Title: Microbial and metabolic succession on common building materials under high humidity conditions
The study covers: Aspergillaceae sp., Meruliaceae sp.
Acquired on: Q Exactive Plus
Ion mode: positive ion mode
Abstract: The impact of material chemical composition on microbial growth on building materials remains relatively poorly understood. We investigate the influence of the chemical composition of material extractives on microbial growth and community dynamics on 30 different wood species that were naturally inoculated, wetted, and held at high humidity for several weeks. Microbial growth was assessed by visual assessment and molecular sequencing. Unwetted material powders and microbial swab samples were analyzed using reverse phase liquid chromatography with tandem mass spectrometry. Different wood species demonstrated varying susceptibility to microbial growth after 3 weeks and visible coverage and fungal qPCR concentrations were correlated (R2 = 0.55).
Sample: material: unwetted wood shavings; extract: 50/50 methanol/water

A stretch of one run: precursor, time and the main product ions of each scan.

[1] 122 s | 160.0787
|mz|height|
|:-:|:-:|
|113.9636|100|
|118.0317|39|
|97.9686|26|
|75.0260|25|
|92.0525|19|
|133.0646|14|
|72.9371|13|
|141.9586|11|
|56.9425|8|
|136.0422|6|
|131.0490|5|
|127.9792|5|
|95.0853|5|
|74.0418|4|
|117.0699|4|
|101.0594|4|
|114.9653|3|

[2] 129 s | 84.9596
|mz|height|
|:-:|:-:|
|56.9650|100|
|67.0542|88|
|84.9593|70|
|80.0637|52|
|80.0681|44|
|66.9593|43|
|56.0496|42|
|66.0519|39|

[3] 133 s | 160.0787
|mz|height|
|:-:|:-:|
|113.9636|100|
|118.0317|30|
|97.9686|26|
|75.0260|19|
|92.0525|13|
|72.9371|12|
|141.9585|12|
|133.0648|11|
|56.9425|9|
|127.9794|6|
|136.0424|5|
|74.0420|4|
|131.0492|3|
|117.0702|3|
|101.0597|3|
|114.9653|3|

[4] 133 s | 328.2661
|mz|height|
|:-:|:-:|
|98.9839|100|
|75.0260|76|
|153.0177|18|
|286.2198|8|
|117.0725|8|
|93.0367|7|
|123.0434|6|
|304.2301|4|
|158.0811|4|
|176.0918|3|
|236.7362|3|
|54.9823|3|

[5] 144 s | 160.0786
|mz|height|
|:-:|:-:|
|113.9635|100|
|97.9687|26|
|118.0317|21|
|72.9370|14|
|75.0260|13|
|141.9584|13|
|92.0525|10|
|133.0645|10|
|56.9424|8|
|127.9791|6|
|136.0422|4|
|131.0490|4|
|74.0419|3|
|101.9496|3|
|114.9657|3|
|97.0649|2|
|95.0855|2|
|101.0597|2|

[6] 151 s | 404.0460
|mz|height|
|:-:|:-:|
|153.0180|100|
|328.9859|18|
|252.0865|11|
|224.9480|5|
|346.9965|5|
|241.0707|4|
|283.0809|4|
|329.9898|4|
|154.0212|4|
|193.0163|4|
|195.0647|3|
|204.8516|3|
|100.0077|2|
|87.9140|2|

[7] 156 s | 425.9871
|mz|height|
|:-:|:-:|
|153.0179|100|
|327.9663|21|
|345.9771|16|
|358.9480|16|
|407.9736|8|
|127.0395|5|
|363.9840|5|
|171.0279|4|
|233.9093|4|
|191.9580|4|
|100.1274|3|

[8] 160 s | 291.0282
|mz|height|
|:-:|:-:|
|226.9857|100|
|157.0835|93|
|244.9966|60|
|208.9763|35|
|139.0392|14|
|153.0182|13|
|206.9640|8|
|226.1150|7|
|99.0940|7|

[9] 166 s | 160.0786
|mz|height|
|:-:|:-:|
|113.9636|100|
|118.0317|48|
|75.0260|30|
|97.9687|29|
|92.0524|24|
|133.0646|15|
|72.9371|13|
|141.9585|13|
|136.0422|10|
|56.9425|7|
|127.9794|7|
|74.0418|6|
|131.0491|5|
|117.0706|4|
|101.0596|4|
|95.0854|4|
|117.9593|3|
|114.0913|3|

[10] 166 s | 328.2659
|mz|height|
|:-:|:-:|
|98.9840|100|
|75.0259|76|
|153.0182|16|
|167.0342|7|
|286.2192|7|
|304.2298|7|
|117.0729|6|
|241.9517|6|
|93.0364|4|
|301.2752|4|
|102.8480|3|
|66.8972|3|

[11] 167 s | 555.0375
|mz|height|
|:-:|:-:|
|153.0182|100|
|328.9862|49|
|346.9973|27|
|365.0080|8|
|363.8589|7|
|368.3489|7|
|321.2664|6|
|137.0033|5|
|101.9166|5|
|543.1401|5|
|453.5041|5|
|78.0852|5|
|210.9401|5|
|208.8696|5|
|66.0921|4|

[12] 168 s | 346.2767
|mz|height|
|:-:|:-:|
|75.0259|100|
|286.2188|61|
|153.0180|52|
|304.2291|23|
|117.0727|14|
|154.0212|10|
|93.0366|6|
|287.2220|5|
|89.0415|3|
|167.0335|3|
|242.2290|2|
|264.9692|2|
